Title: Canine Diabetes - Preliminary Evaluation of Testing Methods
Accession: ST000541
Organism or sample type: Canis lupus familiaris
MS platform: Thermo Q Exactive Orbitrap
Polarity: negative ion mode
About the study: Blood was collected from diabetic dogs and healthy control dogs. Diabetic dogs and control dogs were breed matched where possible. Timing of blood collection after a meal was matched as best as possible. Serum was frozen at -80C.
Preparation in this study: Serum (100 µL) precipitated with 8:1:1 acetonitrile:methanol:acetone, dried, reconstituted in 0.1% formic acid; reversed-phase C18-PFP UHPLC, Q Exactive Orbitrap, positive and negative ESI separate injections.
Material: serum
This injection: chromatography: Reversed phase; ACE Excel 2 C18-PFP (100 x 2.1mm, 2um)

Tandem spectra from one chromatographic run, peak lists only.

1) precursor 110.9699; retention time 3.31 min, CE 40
65.998  812; 83.974  700; 92.081  847; 110.970  1000

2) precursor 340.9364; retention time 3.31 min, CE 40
91.039  696; 116.984  736; 121.055  692; 138.964  1000

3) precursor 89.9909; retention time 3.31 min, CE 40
60.992  1000; 61.996  42; 89.991  57

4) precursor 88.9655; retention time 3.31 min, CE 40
60.992  1000

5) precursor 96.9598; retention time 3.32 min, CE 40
78.959  1000; 79.957  26; 96.960  637

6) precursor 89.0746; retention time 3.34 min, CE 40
60.992  1000

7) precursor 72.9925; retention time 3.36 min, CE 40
72.993  1000

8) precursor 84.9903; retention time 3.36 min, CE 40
50.920  88; 57.993  1000

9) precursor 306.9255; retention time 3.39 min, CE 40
90.971  287; 144.946  1000; 216.931  153

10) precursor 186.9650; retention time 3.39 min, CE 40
54.022  47; 60.992  242; 72.009  97; 88.988  1000; 99.054  56; 125.070  267; 169.060  208; 171.848  55

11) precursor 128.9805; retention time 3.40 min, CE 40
57.529  77; 59.661  71; 60.993  170; 68.114  74; 83.585  80; 88.988  1000; 110.970  679

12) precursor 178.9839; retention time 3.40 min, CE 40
59.013  39; 60.992  272; 71.013  23; 72.009  52; 88.988  1000; 90.998  69; 96.988  41; 119.050  101; 134.968  110; 134.988  69; 163.040  108

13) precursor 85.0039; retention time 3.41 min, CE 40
57.993  65; 85.004  1000

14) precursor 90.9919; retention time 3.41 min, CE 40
60.992  717; 61.996  409; 62.997  1000; 90.992  803

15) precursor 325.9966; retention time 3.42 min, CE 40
50.168  521; 59.613  585; 77.061  606; 189.996  1000; 251.997  914

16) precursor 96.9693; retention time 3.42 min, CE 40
78.959  1000; 79.957  23; 96.969  167

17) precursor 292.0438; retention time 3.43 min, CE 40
52.965  144; 68.041  128; 88.988  777; 106.043  182; 107.051  279; 128.968  190; 130.088  1000; 199.032  153; 202.049  702; 274.082  167

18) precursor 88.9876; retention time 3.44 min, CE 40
60.992  1000; 88.988  651

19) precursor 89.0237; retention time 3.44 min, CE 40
60.992  1000

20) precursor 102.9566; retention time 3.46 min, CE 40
57.034  46; 59.013  1000; 60.008  35; 75.008  54

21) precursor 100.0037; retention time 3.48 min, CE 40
72.993  1000; 100.004  128

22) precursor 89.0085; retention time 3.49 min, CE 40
60.992  1000

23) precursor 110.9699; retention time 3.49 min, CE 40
54.013  701; 110.970  1000

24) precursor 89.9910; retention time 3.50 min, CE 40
60.992  1000; 61.996  44; 89.991  51

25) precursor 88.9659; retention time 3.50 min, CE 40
60.992  1000

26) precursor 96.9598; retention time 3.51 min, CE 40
78.959  1000; 79.957  32; 96.960  627

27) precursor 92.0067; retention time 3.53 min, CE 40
52.995  85; 60.993  385; 62.997  1000; 65.014  898; 72.993  456; 87.091  103

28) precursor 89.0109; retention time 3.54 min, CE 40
60.992  1000

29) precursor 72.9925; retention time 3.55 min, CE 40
51.015  21; 62.678  22; 72.993  1000

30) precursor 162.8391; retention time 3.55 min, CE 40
72.993  77; 100.988  219; 118.993  512; 162.839  1000

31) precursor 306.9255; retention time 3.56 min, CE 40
90.971  344; 144.946  1000; 216.931  141

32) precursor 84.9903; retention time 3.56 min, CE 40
57.993  1000

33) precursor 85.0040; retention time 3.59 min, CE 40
57.993  51; 85.004  1000

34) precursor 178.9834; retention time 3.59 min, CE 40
59.013  37; 60.992  271; 74.991  87; 88.988  1000; 90.998  63; 96.989  40; 122.960  45; 134.968  130; 134.988  52; 136.992  33

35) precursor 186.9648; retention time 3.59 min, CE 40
60.992  242; 88.988  1000; 132.918  58; 144.028  35

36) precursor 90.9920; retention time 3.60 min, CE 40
60.992  569; 61.996  200; 62.997  728; 72.993  149; 76.999  96; 90.992  1000

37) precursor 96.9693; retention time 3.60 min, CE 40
78.959  1000; 79.957  23; 96.969  184

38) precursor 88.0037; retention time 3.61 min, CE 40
51.583  29; 54.807  32; 55.050  32; 58.062  32; 60.992  1000; 86.374  33

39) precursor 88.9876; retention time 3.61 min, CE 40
60.992  1000; 88.988  668

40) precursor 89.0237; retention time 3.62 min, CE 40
60.992  1000

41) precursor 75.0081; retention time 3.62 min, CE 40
57.506  24; 75.008  1000

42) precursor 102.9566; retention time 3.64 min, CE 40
59.013  1000; 67.001  51; 75.008  69

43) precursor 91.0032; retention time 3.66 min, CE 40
60.992  683; 61.996  661; 62.997  1000; 72.993  177

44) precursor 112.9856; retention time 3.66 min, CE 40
68.995  1000; 112.986  39

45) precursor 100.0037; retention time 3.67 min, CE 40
72.993  1000; 100.004  139

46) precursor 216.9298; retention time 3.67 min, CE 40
66.764  63; 88.988  114; 90.971  568; 144.946  1000

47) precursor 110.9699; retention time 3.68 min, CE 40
53.408  839; 88.803  788; 110.970  1000

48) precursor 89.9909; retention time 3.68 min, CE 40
60.992  1000; 61.996  47; 89.991  52

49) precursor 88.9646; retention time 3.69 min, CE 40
60.992  1000

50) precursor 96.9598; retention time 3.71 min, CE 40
78.959  1000; 79.957  24; 96.960  550

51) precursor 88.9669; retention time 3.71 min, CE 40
60.992  1000

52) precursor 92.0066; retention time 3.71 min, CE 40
51.004  84; 60.992  344; 62.997  1000; 65.014  917; 72.993  426

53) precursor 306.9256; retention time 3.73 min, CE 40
90.971  305; 144.946  1000; 216.931  122

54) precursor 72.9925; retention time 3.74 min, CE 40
53.469  19; 59.085  22; 63.044  19; 63.750  19; 64.727  20; 66.585  20; 68.003  22; 72.993  1000

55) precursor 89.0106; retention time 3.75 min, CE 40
60.992  1000

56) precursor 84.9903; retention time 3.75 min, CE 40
54.964  122; 57.993  1000

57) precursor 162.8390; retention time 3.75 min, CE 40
72.993  33; 75.027  1000; 76.030  44; 100.988  44; 118.993  123; 162.839  275

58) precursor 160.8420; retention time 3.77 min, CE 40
73.029  121; 83.013  111; 103.920  282; 106.944  92; 160.842  1000

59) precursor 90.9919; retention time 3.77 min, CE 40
57.977  81; 60.992  698; 61.996  445; 62.997  1000; 72.993  368; 90.992  891

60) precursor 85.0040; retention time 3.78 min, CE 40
57.993  84; 85.004  1000

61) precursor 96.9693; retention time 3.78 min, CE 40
78.959  1000; 79.957  22; 96.969  187

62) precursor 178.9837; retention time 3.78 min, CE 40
59.013  26; 60.992  279; 88.988  1000; 90.978  27; 90.998  85; 96.988  21; 134.968  133; 134.988  83; 150.954  25

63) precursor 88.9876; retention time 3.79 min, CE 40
60.992  1000; 88.988  617
